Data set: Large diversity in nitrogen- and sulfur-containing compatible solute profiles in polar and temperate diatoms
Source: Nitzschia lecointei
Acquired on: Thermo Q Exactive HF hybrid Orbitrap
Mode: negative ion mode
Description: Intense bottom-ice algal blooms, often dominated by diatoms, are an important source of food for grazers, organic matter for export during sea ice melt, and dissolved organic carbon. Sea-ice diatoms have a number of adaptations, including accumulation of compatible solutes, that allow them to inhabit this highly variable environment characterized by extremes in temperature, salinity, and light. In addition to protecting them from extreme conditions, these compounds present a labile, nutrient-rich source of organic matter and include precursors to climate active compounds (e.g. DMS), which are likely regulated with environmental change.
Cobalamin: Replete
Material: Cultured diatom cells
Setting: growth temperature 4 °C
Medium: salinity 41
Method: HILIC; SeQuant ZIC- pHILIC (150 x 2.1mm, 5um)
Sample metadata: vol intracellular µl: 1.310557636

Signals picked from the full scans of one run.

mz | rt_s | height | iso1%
60.967 | 297 | 9.6e5 | -
60.983 | 298 | 1.1e6 | -
61.987 | 302 | 5.5e6 | -
109.040 | 305 | 9.5e5 | -
106.040 | 310 | 9.0e6 | 6
107.035 | 310 | 1.4e6 | -
132.056 | 310 | 1.1e6 | -
91.029 | 310 | 9.2e5 | -
120.056 | 310 | 8.6e5 | -
60.983 | 312 | 1.3e6 | -
61.987 | 318 | 5.1e6 | -
139.031 | 321 | 2.4e6 | -
76.969 | 321 | 8.8e5 | -
134.046 | 324 | 3.0e6 | -
61.001 | 324 | 1.1e6 | -
61.987 | 327 | 4.9e6 | -
61.000 | 328 | 1.2e6 | -
60.983 | 330 | 1.2e6 | -
106.040 | 336 | 3.3e6 | -
60.983 | 341 | 1.2e6 | -
61.987 | 342 | 5.1e6 | -
164.071 | 343 | 2.2e6 | -
126.997 | 346 | 7.7e5 | -
60.983 | 349 | 9.3e5 | -
60.967 | 356 | 8.3e5 | -
106.040 | 357 | 6.0e6 | 5
109.040 | 357 | 1.0e6 | -
61.987 | 359 | 5.0e6 | -
61.001 | 360 | 1.2e6 | -
60.982 | 360 | 7.9e5 | -
107.035 | 361 | 8.4e5 | -
61.001 | 364 | 1.2e6 | -
61.987 | 370 | 5.2e6 | -
60.983 | 373 | 1.2e6 | -
78.918 | 376 | 3.1e6 | -
60.983 | 384 | 1.2e6 | -
61.996 | 384 | 9.7e5 | -
61.002 | 384 | 8.0e5 | -
60.008 | 389 | 1.6e6 | -
128.034 | 389 | 1.5e6 | -
106.040 | 398 | 5.0e6 | 5
107.035 | 398 | 9.4e5 | -
61.995 | 400 | 9.5e6 | -
61.987 | 400 | 3.0e6 | -
61.001 | 400 | 1.1e6 | -
142.916 | 401 | 2.6e6 | -
60.983 | 402 | 1.3e6 | -
106.040 | 404 | 3.8e6 | -
80.916 | 405 | 4.8e7 | -
106.040 | 410 | 4.1e6 | -
178.843 | 412 | 1.5e6 | -
61.987 | 414 | 3.1e6 | -
78.918 | 415 | 4.0e7 | -
140.918 | 416 | 2.5e6 | -
180.842 | 416 | 1.5e6 | -
182.824 | 416 | 8.5e5 | -
60.983 | 418 | 1.1e6 | -
160.842 | 426 | 7.5e5 | -
140.918 | 427 | 2.2e6 | -
60.983 | 427 | 1.2e6 | -
60.008 | 430 | 1.5e6 | -
301.683 | 430 | 7.6e5 | -
61.987 | 431 | 5.4e6 | -
106.040 | 431 | 3.7e6 | -
107.035 | 431 | 2.0e6 | -
132.056 | 431 | 8.9e5 | -
109.040 | 431 | 8.1e5 | -
121.051 | 431 | 8.1e5 | -
83.024 | 433 | 1.6e6 | -
303.681 | 434 | 9.2e5 | -
60.983 | 437 | 1.2e6 | -
332.994 | 440 | 7.9e5 | -
60.967 | 441 | 7.5e5 | -
94.980 | 443 | 8.0e6 | -
130.086 | 443 | 1.1e6 | 9
106.040 | 444 | 4.4e6 | -
61.000 | 444 | 1.2e6 | -
311.012 | 444 | 2.1e6 | -
79.956 | 445 | 7.3e5 | -
76.969 | 448 | 9.5e5 | -
60.982 | 450 | 7.7e5 | -
60.983 | 453 | 1.2e6 | -
109.040 | 454 | 8.8e5 | -
134.894 | 458 | 1.4e6 | -
428.091 | 460 | 1.7e6 | 19
60.008 | 460 | 1.6e6 | -
60.967 | 465 | 7.3e5 | -
61.987 | 470 | 2.6e6 | -
60.983 | 472 | 9.5e5 | -
106.040 | 473 | 3.6e6 | -
116.071 | 475 | 3.7e6 | 6
178.071 | 475 | 3.5e6 | -
152.048 | 476 | 2.4e6 | 7
60.983 | 478 | 8.6e5 | -
61.987 | 481 | 2.6e6 | -
78.918 | 485 | 3.4e6 | -
61.987 | 485 | 2.5e6 | -
61.001 | 485 | 8.6e5 | -
134.894 | 486 | 1.8e6 | -
203.082 | 487 | 1.0e6 | -
107.035 | 489 | 8.9e5 | -
428.091 | 490 | 1.7e6 | 17
61.000 | 493 | 7.1e5 | -
98.966 | 494 | 1.3e6 | -
79.956 | 494 | 1.1e6 | -
106.040 | 495 | 8.7e6 | 6
83.024 | 495 | 1.6e6 | -
107.035 | 495 | 1.5e6 | -
132.056 | 495 | 1.2e6 | -
145.051 | 495 | 7.7e5 | -
61.987 | 509 | 2.0e6 | -
92.927 | 513 | 1.0e6 | -
61.987 | 518 | 1.9e6 | -
212.948 | 519 | 9.5e5 | 14
61.987 | 522 | 1.8e6 | -
94.924 | 523 | 7.6e5 | -
107.035 | 523 | 7.1e5 | -
92.927 | 524 | 1.0e6 | -
61.987 | 525 | 1.9e6 | -
79.956 | 526 | 1.1e6 | -
79.956 | 532 | 1.1e6 | -
136.990 | 532 | 9.4e5 | -
92.927 | 533 | 1.1e6 | -
61.987 | 534 | 2.0e6 | -
79.956 | 534 | 1.2e6 | -
156.001 | 539 | 1.2e6 | -
155.001 | 540 | 1.5e8 | 3
61.987 | 541 | 2.0e6 | -
94.924 | 544 | 7.3e5 | -
92.927 | 546 | 1.0e6 | -
94.924 | 553 | 7.7e5 | -
106.040 | 556 | 5.0e6 | -
61.987 | 562 | 5.8e6 | -
80.916 | 562 | 2.3e6 | -
78.918 | 562 | 2.2e6 | -
132.867 | 562 | 1.8e6 | -
92.927 | 562 | 1.7e6 | -
134.864 | 562 | 1.2e6 | -
94.924 | 562 | 1.2e6 | -
130.888 | 568 | 4.4e6 | 12
128.891 | 568 | 3.9e6 | 11
70.945 | 569 | 1.6e6 | -
114.055 | 570 | 2.2e6 | 6
72.942 | 572 | 1.4e6 | -
79.956 | 573 | 9.2e5 | -
154.017 | 575 | 1.1e8 | 3
155.017 | 575 | 7.5e5 | -
167.012 | 577 | 4.6e7 | 3
180.066 | 578 | 9.1e5 | -
157.036 | 579 | 1.2e6 | -
96.969 | 580 | 5.9e6 | 2
309.044 | 583 | 2.0e6 | 6
208.934 | 583 | 8.8e5 | -
322.039 | 584 | 1.9e6 | 8
61.000 | 585 | 7.4e5 | -
129.018 | 586 | 4.6e6 | -
191.019 | 586 | 2.3e6 | 7
135.029 | 587 | 3.8e7 | 4
75.008 | 587 | 8.0e5 | -
106.040 | 592 | 5.0e6 | -
61.000 | 592 | 1.1e6 | -
61.987 | 593 | 3.0e6 | -
107.035 | 593 | 1.3e6 | -
132.056 | 593 | 8.7e5 | -
91.029 | 593 | 8.0e5 | -
155.001 | 594 | 3.0e7 | -
132.867 | 594 | 2.0e6 | -
80.964 | 594 | 8.6e5 | -
80.916 | 594 | 7.6e5 | -
95.975 | 596 | 7.2e5 | -
61.987 | 597 | 3.4e6 | -
60.983 | 599 | 1.1e6 | -
115.003 | 604 | 1.4e6 | -
245.043 | 606 | 3.4e7 | 7
60.967 | 609 | 7.6e5 | -
106.040 | 611 | 6.8e6 | 5
107.035 | 611 | 2.4e6 | -
109.040 | 611 | 1.8e6 | -
83.024 | 611 | 1.7e6 | -
132.056 | 611 | 1.2e6 | -
145.051 | 611 | 1.1e6 | -
92.024 | 611 | 7.8e5 | -
65.013 | 611 | 7.8e5 | -
273.121 | 612 | 9.9e5 | 13
320.173 | 613 | 4.9e6 | -
60.983 | 614 | 1.1e6 | -
124.006 | 615 | 1.7e6 | -
195.051 | 616 | 6.1e6 | 7
71.013 | 616 | 2.9e6 | -
321.177 | 616 | 8.0e5 | -
128.032 | 617 | 1.6e6 | -
60.967 | 618 | 9.0e5 | -
286.189 | 619 | 1.0e7 | 12
165.040 | 619 | 2.4e6 | 7
61.000 | 619 | 1.2e6 | -
118.050 | 620 | 1.8e6 | -
145.051 | 625 | 7.2e5 | -
60.983 | 626 | 1.2e6 | -
253.093 | 630 | 1.3e7 | 9
61.987 | 630 | 2.6e6 | -
